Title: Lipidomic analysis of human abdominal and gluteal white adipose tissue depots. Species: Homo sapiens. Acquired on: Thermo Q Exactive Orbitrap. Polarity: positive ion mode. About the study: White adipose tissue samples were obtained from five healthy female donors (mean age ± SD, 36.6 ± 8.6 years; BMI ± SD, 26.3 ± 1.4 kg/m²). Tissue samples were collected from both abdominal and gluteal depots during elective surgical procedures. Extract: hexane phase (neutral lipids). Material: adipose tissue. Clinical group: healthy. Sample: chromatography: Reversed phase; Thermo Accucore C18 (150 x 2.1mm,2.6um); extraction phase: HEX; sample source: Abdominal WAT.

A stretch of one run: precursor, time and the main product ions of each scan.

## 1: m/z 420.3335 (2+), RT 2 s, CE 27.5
strong (>30%): 89.0603 135.1171 191.1798 195.1231
medium (5-30%): 83.0862 90.9772 95.0861 107.0860 109.1016 121.1018 133.0862 149.1328 151.0965 153.1278 164.9209 209.1904 249.8985 294.8793

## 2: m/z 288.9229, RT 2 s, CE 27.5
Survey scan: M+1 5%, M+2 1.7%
strong (>30%): 90.9773
medium (5-30%): 220.9349

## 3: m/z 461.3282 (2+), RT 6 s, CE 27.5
strong (>30%): 65.8163 89.0604 133.0863 135.1171
medium (5-30%): 80.9485 83.0861 90.0635 96.9647 107.0707 107.0859 119.0859 121.1015 149.1175 177.1125 191.1798 195.1232 239.1493 327.2012

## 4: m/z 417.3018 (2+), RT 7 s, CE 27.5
strong (>30%): 66.2333 89.0604 133.0862 135.1171
medium (5-30%): 82.9457 83.0864 90.9772 96.9634 107.0707 107.0861 121.1016 149.1175 164.9211 177.1125 191.1797 239.1495 283.1759 357.1476

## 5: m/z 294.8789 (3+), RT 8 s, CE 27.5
strong (>30%): 164.9207
medium (5-30%): 65.9792 90.9772 96.9224 226.8912 244.9018 286.9486
weak (<5%): 96.9649 158.9643

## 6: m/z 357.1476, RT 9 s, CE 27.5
strong (>30%): 90.9773 220.9349 357.1476
medium (5-30%): 96.9643 164.9210 288.9226
weak (<5%): 78.0312 89.0602 240.7754 280.9923 302.0840

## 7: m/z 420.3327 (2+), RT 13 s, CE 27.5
strong (>30%): 135.1170 191.1795 195.1229
medium (5-30%): 66.2983 83.0861 89.0602 95.0860 107.0707 107.0860 109.1016 121.1015 133.0861 149.1327 151.0965 153.1274 209.1901 294.8788 318.8456

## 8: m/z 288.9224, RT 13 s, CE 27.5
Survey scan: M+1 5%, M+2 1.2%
strong (>30%): 90.9772
medium (5-30%): 220.9347

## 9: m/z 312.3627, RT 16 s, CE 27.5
strong (>30%): 312.3627
medium (5-30%): 164.9207
weak (<5%): 57.0706 63.0203 90.9772 96.9223 96.9623 96.9652 98.9847 107.9671 107.9965 109.8841 172.2060 226.8910 233.1353 244.9015 266.0844 286.9488

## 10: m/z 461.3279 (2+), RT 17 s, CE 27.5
strong (>30%): 65.6059 89.0603 133.0862 135.1171
medium (5-30%): 65.6040 80.9485 87.0447 96.9626 96.9660 107.0860 121.1015 136.1204 149.1176 149.1322 151.0965 177.1123 191.1801 239.1492

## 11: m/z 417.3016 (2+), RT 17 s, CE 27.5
strong (>30%): 66.3596 89.0603 133.0862 135.1172
medium (5-30%): 66.3574 66.3610 82.9456 83.0862 90.9773 96.9642 107.0709 107.0860 121.1018 149.1177 177.1125 191.1800 239.1494 283.1753

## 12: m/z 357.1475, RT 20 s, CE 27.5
strong (>30%): 90.9773 220.9348 357.1475
medium (5-30%): 80.9485 96.9654 280.9928 288.9226
weak (<5%): 82.9455 83.0863 96.9620 97.0519 164.9208 267.1060 285.3242 317.8164

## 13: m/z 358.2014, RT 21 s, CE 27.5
strong (>30%): 54.0460 80.9484 90.9773 91.0547 96.9629 96.9661 102.0700 103.0392 106.0872 133.0862 164.9208 222.8786 340.3568
medium (5-30%): 147.9398

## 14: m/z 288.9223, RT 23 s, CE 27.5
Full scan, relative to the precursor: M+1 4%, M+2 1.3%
strong (>30%): 90.9773
medium (5-30%): 220.9348

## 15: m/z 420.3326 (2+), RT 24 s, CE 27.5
strong (>30%): 89.0604 135.1171 191.1797 195.1230
medium (5-30%): 66.3596 83.0863 95.0861 107.0861 109.1017 121.1015 133.0861 149.1328 151.0967 153.1275 164.9207 209.1906 284.8502 294.8783

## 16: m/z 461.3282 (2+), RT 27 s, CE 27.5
strong (>30%): 66.3600 89.0603 133.0861 135.1170 177.1124
medium (5-30%): 66.3617 96.9654 107.0708 107.0860 109.1016 119.0861 121.1016 134.0901 149.1174 149.1327 191.1799 195.1225 239.1489

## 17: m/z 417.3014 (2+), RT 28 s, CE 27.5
strong (>30%): 66.0000 89.0603 133.0862 135.1170
medium (5-30%): 65.9980 80.9486 82.9455 83.0862 90.9773 96.9628 96.9659 107.0860 121.1014 149.1176 177.1122 191.1794 239.1489 283.1759

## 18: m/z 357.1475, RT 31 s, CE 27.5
strong (>30%): 90.9773 220.9350 357.1474
medium (5-30%): 96.9636
weak (<5%): 95.0863 96.8866 127.9056 164.9210 169.0771 191.0188 280.9920 341.7380

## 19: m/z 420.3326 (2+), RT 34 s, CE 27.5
strong (>30%): 89.0603 135.1170 191.1797 195.1230
medium (5-30%): 66.3001 83.0862 95.0860 107.0859 109.1017 121.1014 133.0862 149.1328 151.0967 153.1274 164.9209 171.1383 209.1901 294.8790

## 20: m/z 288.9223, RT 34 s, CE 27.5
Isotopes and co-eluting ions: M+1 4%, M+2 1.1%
strong (>30%): 90.9772
medium (5-30%): 220.9347
weak (<5%): 96.9637

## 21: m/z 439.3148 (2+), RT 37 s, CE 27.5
strong (>30%): 89.0603 133.0862 135.1171 371.1626
medium (5-30%): 66.3613 66.3633 90.9773 93.0704 96.9649 107.0861 121.1015 134.0897 149.1176 149.1327 151.0966 177.1124 191.1794 239.1492

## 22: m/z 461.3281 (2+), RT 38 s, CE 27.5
strong (>30%): 65.8206 89.0603 133.0862 135.1171
medium (5-30%): 65.8188 83.0862 87.0446 96.9652 107.0708 107.0860 121.1014 149.1172 149.1327 164.9210 177.1123 191.1798 222.8790 239.1493

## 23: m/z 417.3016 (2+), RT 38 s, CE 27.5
strong (>30%): 66.0264 89.0603 133.0862 135.1171
medium (5-30%): 66.0246 82.9455 83.0862 96.9627 107.0707 107.0860 121.1015 149.1172 164.9212 177.1125 191.1798 220.9350 239.1495 283.1755

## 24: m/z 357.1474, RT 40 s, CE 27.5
strong (>30%): 90.9773 220.9349 357.1473
medium (5-30%): 89.0603 96.9630
weak (<5%): 68.9620 80.9486 105.0801 143.0974 164.9212 236.9980 317.2076

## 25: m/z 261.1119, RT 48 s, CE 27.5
strong (>30%): 261.1124
medium (5-30%): 217.1047 243.1013

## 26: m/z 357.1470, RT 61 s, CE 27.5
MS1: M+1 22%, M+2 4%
strong (>30%): 357.1474
medium (5-30%): 90.9772 284.2377
weak (<5%): 57.0707 66.9964 73.0475 80.9485 91.0579 96.9635 123.1169 132.0966 133.1044 165.0547 220.9348 260.0587 288.9224 340.3018 355.1081

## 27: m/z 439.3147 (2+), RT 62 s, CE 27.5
strong (>30%): 89.0603 133.0862 135.1171 371.1631
medium (5-30%): 66.3610 83.0861 107.0707 107.0859 121.1015 149.1176 149.1328 177.1125 191.1797 195.1231 239.1491 283.1755 310.1335 327.2020

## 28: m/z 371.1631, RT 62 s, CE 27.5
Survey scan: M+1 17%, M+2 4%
strong (>30%): 268.2638 371.1632
weak (<5%): 66.0559 89.0602 133.0861

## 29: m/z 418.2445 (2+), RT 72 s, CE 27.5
strong (>30%): 65.7528 80.9486 201.1124
medium (5-30%): 82.9456 89.0602 96.9224 96.9633 107.9674 111.0446 129.0550 133.0861 135.1171 147.0655 183.1021 255.1585 329.1604 401.2174 758.3066

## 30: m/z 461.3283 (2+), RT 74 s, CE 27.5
strong (>30%): 89.0603 133.0862 135.1169
medium (5-30%): 66.3673 66.3693 80.9485 83.0862 96.9623 96.9651 107.0860 121.1015 149.1174 177.1126 191.1799 239.1491 283.1749 327.2011 379.2675

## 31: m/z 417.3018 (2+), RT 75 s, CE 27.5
strong (>30%): 66.3645 80.9485 89.0603 133.0862 135.1171
medium (5-30%): 66.3662 82.9456 83.0863 90.9771 96.9643 121.1017 149.1176 149.1328 164.9209 177.1124 191.1799 239.1496 327.2016

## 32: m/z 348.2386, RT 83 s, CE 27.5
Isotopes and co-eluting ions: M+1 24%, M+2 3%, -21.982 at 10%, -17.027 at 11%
strong (>30%): 80.9484 82.9457 96.9639 164.9210
medium (5-30%): 62.9259 92.9413 96.9224 118.0863 186.9942 258.2879 310.2178 335.7286

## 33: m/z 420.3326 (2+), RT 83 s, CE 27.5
strong (>30%): 135.1170 191.1795 195.1229
medium (5-30%): 66.3640 80.9484 83.0861 89.0603 95.0861 96.9632 107.0706 107.0860 109.1015 121.1015 133.0861 153.1274 164.9206 294.8783 360.8927

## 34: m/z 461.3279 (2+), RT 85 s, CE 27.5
strong (>30%): 89.0603 96.9629 133.0862 135.1170
medium (5-30%): 80.9485 83.0862 87.0447 96.9663 107.0860 121.1016 136.1203 149.1175 149.1326 177.1124 191.1797 283.1752 327.2017 818.7653

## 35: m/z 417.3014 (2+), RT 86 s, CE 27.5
strong (>30%): 89.0603 133.0862 135.1171
medium (5-30%): 66.3636 66.3656 80.9485 82.9454 90.9772 96.9623 96.9651 107.0860 121.1014 149.1178 177.1124 191.1800 239.1490 283.1756 327.2004

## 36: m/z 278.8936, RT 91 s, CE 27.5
strong (>30%): 80.9485
medium (5-30%): 57.0708 66.0314 90.9773 101.0602 149.0236 164.9208
weak (<5%): 87.0446 191.0706 209.0809 223.1233

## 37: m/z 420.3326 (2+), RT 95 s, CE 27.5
strong (>30%): 89.0603 135.1171 191.1797 195.1231
medium (5-30%): 83.0862 95.0860 96.9635 107.0861 109.1017 121.1016 133.0862 149.1328 151.0966 153.1275 164.9206 209.1905 284.8504 294.8783

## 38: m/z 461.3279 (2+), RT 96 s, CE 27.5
strong (>30%): 89.0603 96.9645 133.0862 135.1171
medium (5-30%): 80.9485 83.0862 87.0447 107.0707 107.0860 119.0859 121.1016 149.1175 149.1327 164.9203 177.1124 191.1796 228.5796 283.1748

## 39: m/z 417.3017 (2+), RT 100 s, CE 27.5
strong (>30%): 65.6823 80.9485 89.0603 96.9639 133.0862 135.1170 191.1799
medium (5-30%): 65.6804 82.9455 90.9773 107.0708 107.0859 121.1016 149.1177 177.1126 220.9347 283.1753 357.1471

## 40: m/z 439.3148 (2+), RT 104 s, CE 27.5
strong (>30%): 89.0603 133.0862 135.1172
medium (5-30%): 66.3648 66.3665 83.0861 96.9634 107.0709 107.0859 121.1015 134.0896 149.1175 177.1123 191.1799 195.1233 239.1496 240.1533 283.1760

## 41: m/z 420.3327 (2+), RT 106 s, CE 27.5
strong (>30%): 89.0603 135.1171 191.1797 195.1230
medium (5-30%): 66.1346 83.0862 95.0861 96.9638 107.0860 109.1017 121.1015 133.0862 149.1329 151.0967 153.1275 164.9209 219.1746 294.8789

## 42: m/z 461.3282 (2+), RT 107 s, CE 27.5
strong (>30%): 89.0603 133.0862 135.1172
medium (5-30%): 66.1640 66.1659 80.9486 83.0863 96.9631 107.0860 119.0860 121.1016 136.1204 149.1175 164.9206 177.1125 191.1797 239.1489 283.1759

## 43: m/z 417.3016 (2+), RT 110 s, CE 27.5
strong (>30%): 66.3655 89.0603 133.0862 135.1172
medium (5-30%): 66.3635 80.9486 82.9456 83.0862 96.9625 107.0861 121.1018 149.1174 149.1330 177.1128 191.1800 239.1492 283.1756 357.1475

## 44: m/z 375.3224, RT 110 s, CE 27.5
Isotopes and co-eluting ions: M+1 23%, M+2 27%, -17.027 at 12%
strong (>30%): 90.9772 96.9627 107.9674 164.9209
medium (5-30%): 71.9319 80.9485 120.1625 129.9490 185.0810 222.8799 232.8372 286.6883 358.8801

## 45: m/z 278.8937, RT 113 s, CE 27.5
strong (>30%): 149.0236
medium (5-30%): 57.0708 80.9485 191.0706 209.0811
weak (<5%): 90.9773 167.0341

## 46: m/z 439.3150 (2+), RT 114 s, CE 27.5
strong (>30%): 89.0603 133.0862 135.1172
medium (5-30%): 66.1873 80.9485 96.9625 96.9656 107.0708 107.0860 121.1016 134.0894 149.1174 177.1125 191.1798 239.1495 240.1523 283.1754 371.1634

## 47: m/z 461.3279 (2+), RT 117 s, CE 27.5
strong (>30%): 89.0603 133.0862 135.1171
medium (5-30%): 66.1341 66.1361 80.9484 83.0861 96.9626 96.9660 107.0708 107.0861 119.0860 121.1016 149.1175 149.1329 177.1122 191.1796 327.2012

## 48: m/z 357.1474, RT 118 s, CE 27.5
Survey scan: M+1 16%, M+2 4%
strong (>30%): 90.9773 220.9348 357.1474
medium (5-30%): 80.9485 96.9648 164.9206
weak (<5%): 95.0861 130.1266 210.9708 254.1333 288.9211 296.2949 345.8853

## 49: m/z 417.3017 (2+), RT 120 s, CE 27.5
strong (>30%): 65.9471 89.0603 133.0861 135.1171
medium (5-30%): 65.9452 80.9485 82.9455 96.9630 107.0859 121.1012 149.1175 164.9207 177.1126 191.1796 239.1491 283.1754 327.2016 357.1476

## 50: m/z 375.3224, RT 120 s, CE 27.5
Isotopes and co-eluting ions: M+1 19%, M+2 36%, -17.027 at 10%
strong (>30%): 90.9772 96.9654 164.9208 222.8792 306.8517
medium (5-30%): 79.0375 80.9485 96.9621 109.1017 177.0620 367.9655

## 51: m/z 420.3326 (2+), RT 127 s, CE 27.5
strong (>30%): 89.0602 135.1171 191.1796 195.1230
medium (5-30%): 83.0861 95.0861 96.9650 107.0860 109.1015 121.1016 133.0861 149.1327 151.0967 153.1275 164.9208 171.1380 209.1903 294.8787

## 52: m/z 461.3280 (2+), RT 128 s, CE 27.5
strong (>30%): 89.0604 133.0862 135.1169
medium (5-30%): 65.8732 65.8752 80.9485 83.0861 87.0446 96.9632 107.0706 107.0859 119.0858 121.1014 149.1172 149.1328 177.1124 191.1793 283.1755

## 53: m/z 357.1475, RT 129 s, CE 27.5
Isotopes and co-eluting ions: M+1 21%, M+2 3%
strong (>30%): 90.9772 220.9349 357.1475
medium (5-30%): 96.9638
weak (<5%): 50.9615 56.0178 60.8939 63.0144 63.0239 80.9483 89.0605 132.0718 133.0856 164.9202 217.0157 288.9229

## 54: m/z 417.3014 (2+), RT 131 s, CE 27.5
strong (>30%): 65.9464 89.0603 133.0862 135.1171 357.1473
medium (5-30%): 65.9484 80.9485 82.9456 83.0862 90.9771 96.9643 107.0708 107.0860 121.1016 149.1178 177.1124 191.1800 239.1491

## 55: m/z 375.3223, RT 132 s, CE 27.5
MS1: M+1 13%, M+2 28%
strong (>30%): 66.0565 96.9635 164.9207 222.8794
medium (5-30%): 55.9683 63.9419 66.0547 90.9772 107.9673 125.0965 129.0184 133.0106 139.0995 177.0502 180.8949 185.0813 221.7910 306.8528

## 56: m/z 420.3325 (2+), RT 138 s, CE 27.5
strong (>30%): 89.0603 135.1171 191.1797 195.1229
medium (5-30%): 65.8086 83.0862 95.0861 96.9635 107.0859 109.1016 121.1015 133.0862 149.1328 151.0966 153.1275 164.9207 209.1902 294.8788

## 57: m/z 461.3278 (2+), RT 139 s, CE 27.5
strong (>30%): 89.0603 96.9647 133.0861 135.1171
medium (5-30%): 80.9486 83.0861 95.0862 107.0707 107.0860 119.0858 121.1016 149.1173 149.1329 177.1127 191.1795 283.1752 327.2021 415.2547

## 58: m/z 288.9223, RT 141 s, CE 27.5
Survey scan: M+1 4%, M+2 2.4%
strong (>30%): 90.9772
medium (5-30%): 220.9348

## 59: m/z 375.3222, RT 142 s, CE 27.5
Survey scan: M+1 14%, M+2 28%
strong (>30%): 96.9633 129.0184 164.9206 222.8789
medium (5-30%): 52.9565 73.0602 90.9772 107.9670 135.0809 138.1747 180.8945 193.2203 238.0854 246.8909 247.2277 358.1404

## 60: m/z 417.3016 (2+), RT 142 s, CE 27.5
strong (>30%): 65.8807 89.0603 133.0862 135.1171
medium (5-30%): 65.8788 80.9486 82.9455 83.0861 90.9772 95.0860 96.9648 107.0860 121.1016 149.1176 177.1126 191.1799 283.1754 357.1472

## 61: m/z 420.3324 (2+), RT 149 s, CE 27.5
strong (>30%): 89.0603 135.1171 191.1797 195.1230
medium (5-30%): 83.0861 95.0861 96.9658 107.0861 109.1017 121.1016 133.0862 149.1326 151.0967 153.1275 164.9206 171.1382 209.1900 294.8792

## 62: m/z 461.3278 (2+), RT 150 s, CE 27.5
strong (>30%): 89.0603 133.0861 135.1171
medium (5-30%): 66.0078 66.0098 83.0863 87.0447 96.9630 96.9663 107.0707 107.0859 121.1015 149.1175 149.1328 177.1121 191.1795 239.1489 283.1749

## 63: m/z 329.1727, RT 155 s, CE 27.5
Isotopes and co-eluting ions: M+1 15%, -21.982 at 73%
strong (>30%): 84.0814 98.9847 329.1725
medium (5-30%): 66.0861 66.0882 80.9485 96.9626 107.9672 129.0185 159.0419 164.9207 174.9923 266.2486
weak (<5%): 82.9456 96.9659 185.0815 187.1122 237.0474

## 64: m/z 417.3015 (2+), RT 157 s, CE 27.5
strong (>30%): 65.6497 89.0603 96.9642 133.0862 135.1170 357.1474
medium (5-30%): 65.6517 80.9485 82.9455 83.0862 107.0707 107.0860 121.1015 149.1175 149.1327 177.1124 191.1799 239.1488

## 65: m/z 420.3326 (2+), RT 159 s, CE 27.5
strong (>30%): 89.0603 135.1171 191.1796 195.1230
medium (5-30%): 60.0816 66.2471 83.0861 95.0861 107.0860 109.1017 121.1015 133.0862 149.1328 151.0968 153.1275 171.1382 177.1123 294.8791

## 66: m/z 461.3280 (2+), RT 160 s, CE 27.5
strong (>30%): 66.0095 89.0603 133.0862 135.1171
medium (5-30%): 83.0862 96.9640 107.0707 107.0858 119.0859 121.1014 149.1174 149.1327 164.9209 177.1123 191.1796 195.1229 283.1754 327.2012

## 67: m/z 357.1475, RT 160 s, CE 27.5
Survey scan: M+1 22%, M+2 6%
strong (>30%): 90.9772 357.1474
medium (5-30%): 220.9348
weak (<5%): 51.9382 96.9624 96.9651 110.0693 142.1292 164.9210 174.9094 180.8300 233.2383 288.9224 320.1559

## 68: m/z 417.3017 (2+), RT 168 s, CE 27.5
strong (>30%): 65.9480 89.0603 133.0862 135.1171
medium (5-30%): 80.9485 82.9456 90.9772 96.9645 107.0861 121.1016 164.9207 177.1128 191.1799 220.9351 239.1495 283.1759 327.2016 357.1477

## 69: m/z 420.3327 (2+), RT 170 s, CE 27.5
strong (>30%): 135.1171 191.1797 195.1230
medium (5-30%): 83.0861 89.0603 95.0861 96.9654 107.0860 109.1017 121.1015 133.0861 149.1327 151.0967 153.1275 164.9208 171.1383 249.8981 294.8784

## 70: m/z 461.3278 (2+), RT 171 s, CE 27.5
strong (>30%): 66.3688 89.0603 133.0862 135.1171
medium (5-30%): 80.9485 83.0863 87.0447 96.9652 107.0706 107.0860 121.1015 149.1176 149.1330 164.9211 177.1124 191.1796 283.1751 415.2535

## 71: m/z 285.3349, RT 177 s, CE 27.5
strong (>30%): 164.9207 285.3349
medium (5-30%): 66.0920 80.9485
weak (<5%): 57.0707 69.0707 83.0862 89.0603 95.0862 96.9637 97.1015 107.0859 109.1016 244.9017 268.1274

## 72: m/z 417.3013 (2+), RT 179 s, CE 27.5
strong (>30%): 89.0603 133.0862 135.1171
medium (5-30%): 66.3673 66.3697 66.3711 80.9485 82.9456 96.9649 107.0859 121.1016 149.1176 149.1328 191.1800 220.9346 239.1493 283.1752 357.1470

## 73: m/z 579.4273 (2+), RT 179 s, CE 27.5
strong (>30%): 89.0603 133.0862 177.1124
medium (5-30%): 85.1019 87.0447 96.9630 107.0707 149.1178 164.9210 358.1508 385.1786 427.5184 460.8218 474.3407 520.8414 791.5664 833.0264 1152.0704

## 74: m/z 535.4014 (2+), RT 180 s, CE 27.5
strong (>30%): 89.0603 133.0862
medium (5-30%): 80.9485 85.1018 87.0447 96.9641 102.0681 105.0704 107.0708 124.0811 146.0942 149.1176 177.1124 210.5564 371.1633 559.4640 564.3366 798.0031
